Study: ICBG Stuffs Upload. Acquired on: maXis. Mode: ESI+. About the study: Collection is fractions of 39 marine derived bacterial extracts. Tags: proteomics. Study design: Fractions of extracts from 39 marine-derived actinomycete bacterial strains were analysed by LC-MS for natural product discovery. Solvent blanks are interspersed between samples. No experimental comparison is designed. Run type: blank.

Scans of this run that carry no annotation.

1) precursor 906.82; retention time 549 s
902.59   9, 753.34   8, 694.10   8, 465.21   8, 430.92   40, 362.92   31, 329.24   13, 294.94   14, 228.95   8, 226.95   100, 226.17   8, 223.59   8, 158.97   24, 117.01   9, 116.28   7, 100.69   7, 88.97   7, 63.47   8

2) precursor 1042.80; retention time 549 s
680.47   16, 566.93   17, 515.89   15, 510.22   15, 498.91   38, 466.22   27, 465.22   27, 431.94   17, 430.91   66, 397.23   22, 362.96   16, 362.93   47, 329.24   62, 294.94   17, 235.13   15, 226.95   100, 163.04   14, 158.96   23

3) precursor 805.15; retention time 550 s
802.02   19, 787.00   21, 651.88   19, 530.47   22, 465.22   39, 423.25   21, 397.22   21, 367.17   19, 366.92   20, 362.93   41, 330.24   55, 329.25   81, 261.92   19, 226.95   100, 203.70   18, 161.11   23, 158.97   57, 82.77   22

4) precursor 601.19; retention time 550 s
601.56   65, 601.39   54, 598.39   57, 577.39   56, 543.54   49, 543.42   50, 533.35   48, 524.74   45, 509.26   48, 395.16   45, 330.25   71, 329.24   100, 329.11   48, 226.95   99, 220.36   48, 162.95   61, 139.63   58, 72.52   45

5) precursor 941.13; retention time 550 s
466.22   54, 465.21   65, 430.91   33, 397.25   35, 362.93   35, 331.24   22, 330.24   24, 329.24   60, 301.21   22, 277.15   22, 243.94   32, 226.95   100, 200.95   25, 190.06   27, 158.96   57, 152.86   25, 137.76   21, 123.94   21

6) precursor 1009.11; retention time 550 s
703.47   33, 703.32   25, 601.18   34, 584.93   24, 467.22   23, 465.21   46, 430.90   22, 397.23   39, 362.93   33, 354.49   22, 330.26   32, 329.24   50, 226.95   100, 158.97   57, 144.61   25, 106.95   26, 92.96   25, 52.47   25

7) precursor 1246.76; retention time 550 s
1134.17   37, 996.87   39, 676.57   43, 664.84   41, 634.88   48, 566.91   49, 566.89   52, 466.24   57, 465.22   70, 430.95   50, 430.91   100, 362.94   60, 330.23   58, 294.94   37, 226.99   38, 226.95   66, 138.47   37, 75.05   46

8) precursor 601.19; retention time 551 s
601.43   21, 599.57   20, 599.43   23, 598.92   22, 523.30   23, 487.40   20, 397.23   26, 331.25   41, 329.24   100, 298.24   19, 230.92   26, 226.95   50, 179.83   20, 158.97   20, 118.06   25, 107.96   27, 74.68   25, 49.42   20

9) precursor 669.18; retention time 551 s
669.56   24, 669.11   20, 657.81   25, 648.47   30, 644.41   21, 465.22   31, 413.39   20, 397.23   29, 391.16   23, 330.24   31, 329.24   100, 226.98   27, 226.95   42, 186.50   22, 158.97   33, 132.76   20, 125.00   19, 63.08   21

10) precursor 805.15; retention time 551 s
805.46   28, 639.08   27, 465.22   67, 451.31   29, 432.92   29, 430.92   41, 420.86   25, 364.95   33, 362.92   26, 330.24   41, 329.24   70, 295.18   24, 289.32   25, 261.49   27, 226.95   100, 159.97   26, 101.52   30, 47.28   24

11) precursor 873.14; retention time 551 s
692.80   15, 498.93   20, 468.24   15, 466.21   23, 465.21   42, 430.92   27, 396.88   17, 386.39   15, 382.30   17, 362.93   17, 330.25   22, 329.24   37, 259.91   16, 226.95   100, 195.52   19, 178.10   18, 158.97   29, 107.31   16

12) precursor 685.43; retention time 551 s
685.45   35, 683.45   37, 683.13   35, 682.81   37, 681.66   33, 669.41   41, 664.44   27, 582.82   30, 373.30   30, 338.11   30, 301.19   28, 267.00   30, 254.92   28, 226.95   100, 175.95   28, 174.94   32, 158.98   50, 140.96   30

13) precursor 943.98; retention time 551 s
809.14   33, 603.25   39, 601.22   35, 502.91   38, 465.21   86, 430.90   36, 400.81   34, 397.23   47, 362.92   53, 330.24   56, 329.25   42, 291.18   34, 242.92   61, 226.95   100, 195.07   40, 162.95   34, 158.96   32, 90.98   32

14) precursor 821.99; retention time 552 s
821.64   41, 798.20   41, 650.77   44, 632.69   37, 490.80   42, 465.21   61, 460.87   49, 441.37   40, 418.23   39, 413.19   37, 397.22   40, 298.91   54, 283.03   45, 230.94   40, 226.95   85, 161.11   38, 158.96   100, 157.09   43

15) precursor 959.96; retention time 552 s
924.58   23, 811.75   34, 586.86   28, 506.81   26, 465.21   50, 431.93   30, 420.87   27, 398.23   25, 362.92   39, 357.26   23, 335.22   23, 329.25   79, 230.93   25, 226.95   100, 160.96   29, 158.96   21, 100.98   26, 74.77   32

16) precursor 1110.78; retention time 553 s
861.22   16, 773.36   16, 661.52   15, 566.88   43, 506.14   17, 499.90   16, 498.90   40, 465.22   16, 430.92   45, 398.23   17, 376.97   18, 362.93   48, 294.94   19, 247.38   21, 226.95   100, 158.98   22, 154.18   15, 93.86   15

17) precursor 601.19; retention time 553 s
601.50   32, 599.54   44, 598.41   36, 479.23   34, 447.29   31, 444.32   31, 355.20   40, 330.24   33, 329.23   39, 320.87   33, 227.95   30, 226.95   100, 161.46   36, 158.96   68, 145.44   42, 137.02   41, 72.16   33, 52.77   40

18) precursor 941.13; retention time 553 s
769.68   35, 533.21   33, 466.20   30, 465.26   31, 461.84   37, 430.29   44, 398.23   30, 362.97   30, 362.92   70, 330.26   33, 329.24   63, 326.84   30, 227.95   30, 226.95   100, 158.96   48, 126.88   35, 126.66   35, 54.76   29

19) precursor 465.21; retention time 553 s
465.27   20, 465.20   19, 435.13   24, 422.82   30, 409.82   19, 399.17   30, 390.78   37, 330.25   100, 329.25   30, 310.35   17, 267.11   22, 251.18   28, 235.03   45, 231.07   26, 226.95   42, 216.84   18, 210.08   47, 144.93   39

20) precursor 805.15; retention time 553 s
802.80   26, 801.54   24, 465.29   18, 465.23   29, 455.22   18, 447.33   20, 444.77   18, 430.91   26, 398.22   19, 388.21   19, 367.91   19, 329.24   33, 315.89   18, 229.12   24, 227.98   29, 226.95   100, 198.50   26, 158.97   97

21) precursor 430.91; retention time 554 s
431.31   13, 430.82   12, 361.19   14, 317.16   5, 312.32   12, 311.32   21, 290.47   11, 226.97   13, 226.95   14, 221.12   15, 195.09   15, 159.20   6, 158.96   100, 149.02   16, 90.98   19

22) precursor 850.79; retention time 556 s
807.97   35, 763.73   32, 673.73   32, 663.62   31, 623.74   37, 504.29   32, 486.80   30, 424.21   32, 420.85   33, 392.36   29, 380.85   29, 356.91   29, 337.81   36, 306.91   48, 294.96   31, 226.95   100, 158.96   37, 79.90   32

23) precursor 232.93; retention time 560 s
225.36   50, 204.94   51, 202.95   51, 200.94   58, 196.93   44, 190.93   46, 187.89   48, 186.92   40, 185.05   50, 172.93   55, 171.20   48, 158.92   95, 152.63   40, 140.91   100, 136.95   44, 125.99   57, 121.09   41, 112.92   52

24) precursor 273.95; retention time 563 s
268.96   53, 249.42   50, 232.92   45, 222.96   55, 219.90   40, 214.92   92, 212.03   50, 204.93   45, 189.96   53, 173.04   44, 170.92   50, 164.91   45, 158.93   100, 140.92   89, 134.94   41, 129.87   40, 77.81   53, 77.31   44

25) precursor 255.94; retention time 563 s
255.98   44, 217.92   45, 203.08   42, 194.97   41, 194.88   40, 187.01   45, 186.93   39, 184.88   46, 183.91   42, 183.44   39, 181.90   55, 176.94   45, 158.93   100, 144.91   56, 140.92   56, 130.93   44, 114.06   43, 106.04   57

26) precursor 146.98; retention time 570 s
131.96   70, 122.03   100, 122.02   26, 103.96   68

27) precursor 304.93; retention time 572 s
283.88   40, 269.91   40, 263.91   100, 245.91   88, 243.90   56, 242.90   47, 242.88   43, 228.88   50, 227.91   43, 227.88   57, 215.90   50, 209.89   54, 209.87   40, 204.86   41, 174.91   45, 140.92   41, 108.75   41, 52.24   43

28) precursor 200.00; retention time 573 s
194.93   33, 192.98   34, 182.92   34, 176.98   47, 175.02   36, 174.98   36, 158.97   48, 156.98   40, 156.96   58, 156.47   32, 138.97   100, 120.94   31, 117.93   34, 115.98   31, 103.33   36, 100.96   31, 79.56   31, 46.30   32

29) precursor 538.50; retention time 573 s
460.51   57, 454.94   100, 442.99   55, 433.47   57, 431.93   52, 395.48   77, 392.83   54, 386.48   73, 384.26   61, 348.49   56, 336.93   53, 330.46   62, 320.93   53, 243.93   51, 234.85   60, 215.98   55, 180.98   54, 116.00   54

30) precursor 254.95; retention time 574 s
252.96   81, 248.95   45, 234.95   100, 216.94   45, 203.94   79, 203.90   33, 201.92   44, 198.93   82, 186.94   36, 185.93   60, 183.91   42, 180.91   50, 170.96   36, 168.92   63, 167.92   67, 137.93   32, 132.08   31, 111.00   32

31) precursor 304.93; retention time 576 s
281.92   27, 265.93   28, 260.39   26, 255.51   35, 246.89   25, 245.89   49, 239.87   25, 237.88   44, 236.87   28, 227.88   100, 227.53   39, 226.89   24, 209.87   34, 207.89   33, 150.93   26, 143.86   24, 95.09   31, 85.42   24

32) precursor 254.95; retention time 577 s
254.98   28, 248.94   36, 234.95   100, 230.93   25, 220.90   27, 216.94   81, 199.93   37, 198.93   32, 183.91   92, 180.92   63, 178.92   31, 168.93   62, 167.99   24, 167.92   34, 164.42   25, 140.92   31, 97.98   25, 65.67   25

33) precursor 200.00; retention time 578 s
177.98   34, 176.98   64, 174.98   100, 158.97   64, 157.98   71, 156.96   73, 138.96   40, 122.95   41, 121.95   35, 120.95   73, 116.93   34, 115.98   47, 113.88   44, 106.63   37, 97.57   35, 96.96   47, 67.01   41, 54.73   43

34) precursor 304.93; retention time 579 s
270.97   36, 264.91   84, 263.90   100, 261.90   39, 258.40   31, 255.90   29, 245.89   38, 237.88   33, 230.93   31, 215.91   27, 212.89   26, 209.87   50, 209.39   37, 194.01   28, 183.38   31, 174.91   33, 132.42   33, 108.83   35

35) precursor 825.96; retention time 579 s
825.96   100, 825.95   100, 736.69   33, 713.68   33, 696.70   31, 693.95   79, 673.98   30, 634.42   81, 631.68   43, 583.70   33, 576.21   33, 559.97   61, 546.76   46, 540.28   31, 447.91   45, 340.56   47, 337.89   52, 125.30   49

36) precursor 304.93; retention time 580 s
290.40   27, 263.90   100, 260.92   34, 245.89   30, 242.91   25, 237.88   40, 229.88   24, 228.88   40, 227.89   51, 227.79   23, 204.93   23, 195.11   29, 184.91   23, 155.37   23, 139.88   25, 125.89   28, 109.11   26, 73.75   27

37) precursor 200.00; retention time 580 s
176.98   70, 174.98   100, 158.97   33, 156.98   34, 155.90   34, 153.96   35, 147.58   30, 142.94   29, 140.98   34, 140.96   55, 139.95   44, 138.97   33, 131.97   33, 128.28   37, 122.95   76, 107.00   35, 106.90   34, 101.95   32

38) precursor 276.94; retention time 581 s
252.97   15, 235.95   14, 234.96   100, 216.94   52, 216.83   17, 198.93   19, 193.90   16, 189.42   15, 186.93   35, 177.92   16, 177.40   15, 168.93   41, 167.92   15, 165.90   16, 149.91   14, 129.04   17, 103.05   14, 73.98   17

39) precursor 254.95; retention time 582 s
252.96   44, 239.92   24, 234.95   100, 230.94   27, 216.94   49, 206.90   24, 205.90   24, 203.94   28, 198.91   25, 183.91   42, 176.89   31, 170.96   24, 165.91   23, 160.91   25, 137.37   26, 132.45   23, 82.53   26, 45.27   23

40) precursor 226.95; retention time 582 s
201.95   32, 200.94   25, 200.90   27, 192.96   31, 179.07   32, 178.55   27, 177.92   26, 176.94   29, 175.01   28, 161.44   33, 153.35   29, 143.62   34, 138.97   100, 128.94   28, 123.11   34, 116.10   26, 106.95   31, 77.57   25

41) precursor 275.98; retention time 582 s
252.96   36, 240.43   31, 238.41   35, 234.95   100, 220.88   32, 216.94   38, 212.02   31, 210.41   35, 204.04   29, 198.94   55, 191.94   36, 183.92   42, 168.93   42, 168.91   33, 167.92   38, 165.90   47, 134.95   61, 129.96   30

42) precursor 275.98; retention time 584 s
234.95   100, 216.94   30, 208.96   16, 203.95   25, 201.93   27, 199.93   24, 198.93   36, 195.91   26, 183.91   32, 177.91   17, 168.92   24, 167.92   17, 145.35   19, 134.95   17, 127.77   18, 117.17   17, 95.09   17, 58.47   16

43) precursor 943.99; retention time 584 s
944.01   100, 943.95   53, 922.97   29, 901.97   21, 843.73   18, 829.67   23, 829.61   35, 822.55   31, 795.60   21, 794.64   45, 784.11   38, 779.81   31, 731.59   50, 690.73   29, 637.75   21, 554.90   24, 449.30   25, 365.41   47

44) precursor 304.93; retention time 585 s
285.91   18, 282.91   16, 263.90   100, 253.92   18, 251.93   21, 250.40   24, 245.89   44, 237.87   18, 235.87   21, 227.88   30, 226.92   16, 209.88   64, 209.07   16, 207.38   18, 201.37   16, 191.39   22, 189.10   19, 97.99   16

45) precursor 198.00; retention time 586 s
186.95   27, 179.00   31, 176.98   31, 175.97   38, 174.98   87, 170.97   29, 156.97   53, 156.97   61, 152.95   28, 150.95   52, 140.96   49, 138.96   59, 135.12   27, 122.95   71, 120.95   100, 87.01   30, 65.53   41, 49.14   27

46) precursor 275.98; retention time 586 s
252.96   27, 235.95   27, 234.95   100, 231.94   18, 218.72   20, 216.94   43, 199.93   26, 198.93   32, 193.92   28, 183.91   35, 180.95   23, 180.92   28, 167.92   25, 166.89   17, 156.16   17, 122.82   19, 111.95   19, 68.56   18

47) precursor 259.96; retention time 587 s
236.94   100, 234.95   78, 233.45   35, 230.40   35, 229.96   38, 218.93   79, 217.38   39, 211.90   39, 207.95   39, 198.93   51, 186.41   47, 180.95   34, 180.92   34, 176.93   44, 160.26   36, 159.02   36, 46.97   39, 46.37   37

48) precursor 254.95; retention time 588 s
252.96   17, 234.95   100, 230.63   16, 224.91   20, 221.92   19, 216.94   38, 203.94   16, 203.92   17, 200.92   43, 199.92   17, 198.93   35, 185.93   30, 181.95   16, 174.96   17, 167.92   28, 160.91   16, 130.94   17, 118.00   17

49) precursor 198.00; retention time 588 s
195.00   13, 194.91   13, 192.95   12, 176.98   56, 174.97   100, 168.93   13, 168.82   16, 158.97   25, 156.97   25, 140.98   13, 138.97   33, 134.94   12, 122.95   26, 120.96   24, 119.02   13, 96.00   14, 69.59   13, 46.06   14

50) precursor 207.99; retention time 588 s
187.18   50, 186.94   48, 184.97   72, 178.45   52, 174.99   59, 174.97   41, 170.97   41, 168.92   61, 166.93   38, 158.97   42, 157.97   39, 156.98   46, 150.64   72, 149.96   67, 138.97   100, 130.92   49, 125.45   73, 117.92   51

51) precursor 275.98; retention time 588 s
252.92   26, 242.92   24, 235.95   52, 234.95   100, 218.94   42, 216.94   81, 210.92   26, 203.93   28, 198.93   58, 195.91   27, 183.91   25, 180.92   25, 178.92   24, 167.91   25, 165.90   47, 158.93   25, 134.61   29, 108.73   24

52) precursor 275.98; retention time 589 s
252.96   27, 236.95   19, 234.95   100, 219.44   18, 217.96   17, 216.94   63, 203.94   22, 198.93   31, 186.94   22, 185.93   17, 183.91   36, 182.92   18, 180.97   17, 178.92   19, 176.91   19, 168.93   22, 97.64   21, 94.47   17

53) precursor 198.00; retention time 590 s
195.00   26, 178.95   30, 176.98   45, 174.97   77, 174.41   29, 168.98   28, 158.97   59, 157.18   27, 156.96   64, 140.96   27, 140.52   26, 138.96   100, 134.95   28, 131.59   31, 122.95   28, 120.95   71, 116.98   27, 70.74   24

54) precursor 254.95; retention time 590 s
235.96   30, 234.95   100, 223.94   19, 216.95   63, 204.99   21, 198.93   69, 183.91   31, 182.94   26, 180.92   53, 174.98   19, 168.93   31, 167.92   23, 165.91   19, 156.96   20, 120.92   21, 117.96   22, 109.73   19, 66.67   19

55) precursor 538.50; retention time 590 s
460.52   41, 460.49   43, 453.96   40, 441.99   69, 433.49   45, 424.35   48, 404.48   41, 395.49   100, 386.47   50, 368.46   44, 348.48   68, 330.49   46, 328.10   45, 312.45   45, 195.00   38, 150.97   43, 75.98   38, 69.79   45

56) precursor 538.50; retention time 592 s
479.14   55, 470.30   62, 464.81   59, 461.46   57, 453.28   61, 395.48   90, 392.35   58, 386.49   57, 377.56   53, 348.99   51, 339.47   100, 321.92   53, 312.50   53, 283.97   53, 273.47   51, 265.46   51, 249.02   58, 150.97   69

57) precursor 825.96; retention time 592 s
826.07   27, 825.96   100, 823.03   27, 771.60   26, 752.80   31, 712.71   27, 703.67   26, 693.96   51, 611.70   26, 600.73   41, 462.67   49, 377.91   25, 359.88   27, 267.99   28, 254.93   43, 206.33   25, 201.92   26, 179.92   28

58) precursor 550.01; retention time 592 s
482.80   73, 471.86   61, 460.30   58, 441.17   71, 377.48   60, 370.48   61, 368.47   66, 362.37   57, 337.97   61, 329.45   65, 320.92   63, 317.93   61, 302.45   57, 283.86   65, 182.97   92, 133.96   58, 115.96   100, 99.95   65

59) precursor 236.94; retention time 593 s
234.95   100, 223.95   38, 218.44   31, 217.90   38, 216.94   35, 213.95   34, 203.07   34, 201.92   32, 198.93   53, 196.92   31, 186.94   67, 168.94   33, 167.92   51, 149.91   33, 117.95   30, 116.93   59, 64.73   31, 55.90   40

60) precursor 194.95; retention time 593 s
195.01   19, 178.42   12, 174.97   92, 171.16   10, 170.00   23, 168.92   23, 156.97   100, 148.94   27, 143.95   29, 141.97   21, 138.98   37, 138.96   64, 135.94   32, 120.95   42, 120.70   22, 64.70   20, 52.70   31

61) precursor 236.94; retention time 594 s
234.95   58, 219.90   26, 214.42   29, 201.45   31, 198.94   33, 183.91   100, 181.92   26, 180.92   28, 179.93   26, 178.93   30, 177.91   42, 177.42   37, 168.92   49, 167.92   47, 166.90   26, 160.91   26, 54.24   33, 50.80   27

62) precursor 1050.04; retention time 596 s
1023.95   35, 1006.95   46, 943.99   100, 943.94   35, 937.86   34, 932.46   30, 902.21   34, 811.68   34, 804.73   37, 778.04   55, 386.40   34, 335.19   51, 152.95   50, 135.05   45, 131.06   39, 130.06   48, 129.06   80, 57.93   42

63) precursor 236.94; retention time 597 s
234.95   89, 216.42   67, 214.96   66, 211.96   62, 203.93   65, 202.96   60, 200.94   61, 198.92   100, 196.01   52, 193.94   67, 186.93   63, 184.92   58, 180.94   59, 167.92   52, 150.96   52, 150.94   51, 133.97   59, 56.42   71

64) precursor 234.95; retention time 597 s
218.93   27, 201.92   30, 198.93   28, 193.44   34, 186.97   30, 186.93   59, 183.91   29, 183.07   27, 180.88   27, 178.93   36, 168.92   100, 160.91   28, 153.11   31, 130.46   33, 126.69   30, 112.00   28, 110.30   25, 61.53   30

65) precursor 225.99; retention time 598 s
204.92   58, 193.96   57, 192.96   49, 184.97   68, 184.46   53, 174.98   95, 174.95   55, 170.97   54, 166.96   71, 156.97   100, 154.06   50, 138.96   49, 135.95   53, 120.96   66, 115.81   59, 115.04   61, 100.94   51, 91.71   53

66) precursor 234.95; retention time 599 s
234.95   100, 218.93   38, 212.94   34, 211.92   39, 203.95   32, 198.97   34, 198.93   89, 182.91   36, 180.92   50, 178.92   31, 174.97   34, 167.91   36, 160.92   38, 156.98   36, 151.91   31, 133.97   32, 131.98   34, 73.84   34

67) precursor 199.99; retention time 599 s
194.91   22, 176.98   28, 175.01   22, 174.98   100, 160.96   29, 158.97   39, 157.98   23, 156.97   39, 142.98   24, 140.96   46, 138.95   37, 122.96   36, 120.95   42, 116.94   23, 114.95   22, 86.09   21, 77.52   22, 63.91   36

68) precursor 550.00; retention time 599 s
490.78   84, 452.92   76, 451.49   82, 442.49   73, 436.87   79, 402.30   76, 386.51   84, 385.33   100, 378.86   87, 377.48   93, 362.93   75, 339.49   84, 246.92   84, 184.96   67, 175.99   75, 115.96   85, 95.01   72, 45.71   70

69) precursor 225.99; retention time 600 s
200.94   30, 184.98   31, 182.94   32, 177.92   30, 176.96   30, 175.98   31, 174.99   47, 160.91   27, 156.97   100, 150.92   29, 150.88   27, 139.50   36, 136.95   27, 120.95   27, 118.94   34, 117.93   27, 93.94   34, 65.77   27

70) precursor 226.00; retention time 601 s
202.96   54, 200.95   63, 184.97   84, 184.62   43, 174.99   100, 167.03   50, 163.94   45, 148.95   51, 147.94   50, 146.92   57, 138.97   96, 132.91   54, 122.96   42, 120.97   42, 104.96   42, 101.95   43, 71.90   41, 69.78   50

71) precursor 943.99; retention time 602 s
944.28   13, 943.98   100, 862.62   9, 826.71   14, 824.96   16, 796.61   15, 777.91   11, 716.67   12, 687.76   15, 671.50   18, 655.02   19, 592.52   3, 499.51   26, 275.95   22
